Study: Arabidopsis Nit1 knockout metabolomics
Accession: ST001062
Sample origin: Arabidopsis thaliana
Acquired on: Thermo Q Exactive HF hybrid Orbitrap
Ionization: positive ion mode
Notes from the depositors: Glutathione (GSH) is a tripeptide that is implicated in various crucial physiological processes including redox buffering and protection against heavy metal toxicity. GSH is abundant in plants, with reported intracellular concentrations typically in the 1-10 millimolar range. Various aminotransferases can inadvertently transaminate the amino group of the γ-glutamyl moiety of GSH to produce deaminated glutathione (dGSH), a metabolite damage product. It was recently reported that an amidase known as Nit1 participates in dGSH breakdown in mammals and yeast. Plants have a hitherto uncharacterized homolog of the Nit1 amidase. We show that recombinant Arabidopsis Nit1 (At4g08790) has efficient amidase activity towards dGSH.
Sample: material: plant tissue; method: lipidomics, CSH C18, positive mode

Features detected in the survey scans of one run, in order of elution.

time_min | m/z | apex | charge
2.23 | 464.3589 | 4.8e5 | 1
2.24 | 633.4162 | 4.2e5 | 1
2.25 | 581.3998 | 1.2e6 | 1
2.26 | 650.4402 | 1.5e6 | 1
2.27 | 482.4057 | 6.0e5 | 1
2.27 | 681.3670 | 5.3e5 | 1
2.27 | 604.4350 | 3.2e5 | -
2.28 | 646.4842 | 1.3e6 | 1
2.28 | 260.2377 | 4.9e5 | 1
2.28 | 639.3780 | 4.2e5 | 1
2.29 | 801.4770 | 1.5e6 | 1
2.29 | 438.3794 | 7.0e5 | 1
2.29 | 283.2058 | 3.9e5 | 2
2.30 | 256.2637 | 2.8e6 | 1
2.30 | 599.4104 | 2.0e6 | -
2.30 | 394.3533 | 9.1e5 | 1
2.30 | 427.3034 | 9.0e5 | 1
2.30 | 788.5082 | 4.3e5 | 1
2.30 | 664.3982 | 4.1e5 | 1
2.31 | 350.3269 | 6.0e5 | 1
2.31 | 485.2902 | 3.9e5 | 1
2.31 | 129.1024 | 3.3e5 | -
2.31 | 410.2630 | 9.4e5 | 1
2.31 | 678.4355 | 8.1e5 | 1
2.31 | 387.2799 | 7.9e5 | 1
2.31 | 507.2723 | 6.0e5 | 1
2.31 | 530.3484 | 4.7e5 | 1
2.32 | 814.5241 | 1.5e6 | 1
2.32 | 676.4559 | 5.9e5 | -
2.32 | 420.3324 | 3.3e5 | 1
2.32 | 146.0636 | 3.3e5 | -
2.34 | 702.4718 | 1.5e6 | 1
2.34 | 226.9515 | 3.3e5 | -
2.36 | 312.3628 | 1.4e6 | 1
2.37 | 646.4843 | 8.4e5 | 1
2.37 | 1064.0952 | 6.3e5 | 1
2.38 | 563.2661 | 1.2e6 | 1
2.38 | 851.4773 | 3.4e5 | -
2.38 | 424.2638 | 1.6e6 | 1
2.38 | 799.4617 | 9.6e5 | 1
2.38 | 639.3784 | 4.9e5 | 1
2.38 | 681.3673 | 4.1e5 | 1
2.38 | 691.3955 | 3.6e5 | 1
2.38 | 633.4161 | 3.3e5 | 1
2.39 | 181.1225 | 3.8e6 | 1
2.39 | 150.3534 | 4.4e5 | -
2.40 | 283.2059 | 8.5e5 | 2
2.40 | 360.3475 | 8.4e5 | 1
2.40 | 923.6174 | 4.7e5 | 2
2.40 | 315.2898 | 3.6e5 | -
2.40 | 265.2526 | 3.2e5 | -
2.41 | 772.4768 | 2.9e6 | 1
2.41 | 794.4596 | 8.2e5 | 1
2.41 | 599.4105 | 1.8e6 | -
2.41 | 617.4208 | 1.3e6 | -
2.41 | 131.1626 | 5.6e5 | -
2.41 | 802.4804 | 4.9e5 | -
2.41 | 1063.8450 | 4.8e5 | -
2.41 | 200.1234 | 4.3e5 | -
2.42 | 1064.5966 | 4.2e5 | -
2.44 | 226.9516 | 3.3e5 | -
2.45 | 415.3001 | 2.4e6 | 1
2.45 | 589.2453 | 9.1e5 | 1
2.45 | 433.3107 | 6.6e5 | 1
2.45 | 353.2668 | 3.8e5 | -
2.46 | 284.3315 | 1.9e6 | 1
2.46 | 163.1330 | 1.4e6 | -
2.46 | 660.4246 | 9.2e5 | 1
2.46 | 313.2741 | 7.0e5 | 1
2.46 | 330.3007 | 5.0e5 | -
2.46 | 358.3322 | 4.3e5 | 1
2.47 | 430.3897 | 3.8e5 | 1
2.48 | 288.9222 | 3.2e5 | -
2.48 | 680.4875 | 3.3e6 | 1
2.48 | 301.1413 | 2.6e6 | 1
2.48 | 799.4617 | 1.2e6 | 1
2.48 | 639.4051 | 7.4e5 | -
2.48 | 1064.3460 | 6.4e5 | -
2.48 | 794.5065 | 5.8e5 | 1
2.48 | 702.4699 | 4.9e5 | -
2.48 | 220.9347 | 4.1e5 | -
2.49 | 403.3001 | 5.9e5 | 1
2.51 | 780.4437 | 8.5e5 | 1
2.51 | 802.4255 | 4.9e5 | 1
2.51 | 354.3372 | 4.8e5 | 1
2.51 | 654.3333 | 4.6e5 | 1
2.52 | 565.4049 | 2.0e6 | 1
2.52 | 181.1225 | 1.2e6 | 1
2.53 | 848.5064 | 1.1e6 | 1
2.53 | 743.4353 | 4.2e5 | 1
2.54 | 817.4727 | 6.1e5 | 1
2.55 | 400.3790 | 9.0e5 | 1
2.55 | 646.4844 | 6.0e5 | 1
2.55 | 270.2796 | 3.4e5 | -
2.56 | 421.2544 | 8.0e5 | 1
2.57 | 415.2371 | 7.0e5 | 1
2.57 | 676.4561 | 4.3e5 | 1
2.58 | 483.2250 | 4.5e5 | 1
2.59 | 745.5151 | 1.2e6 | 1
2.59 | 591.2612 | 8.7e5 | 1
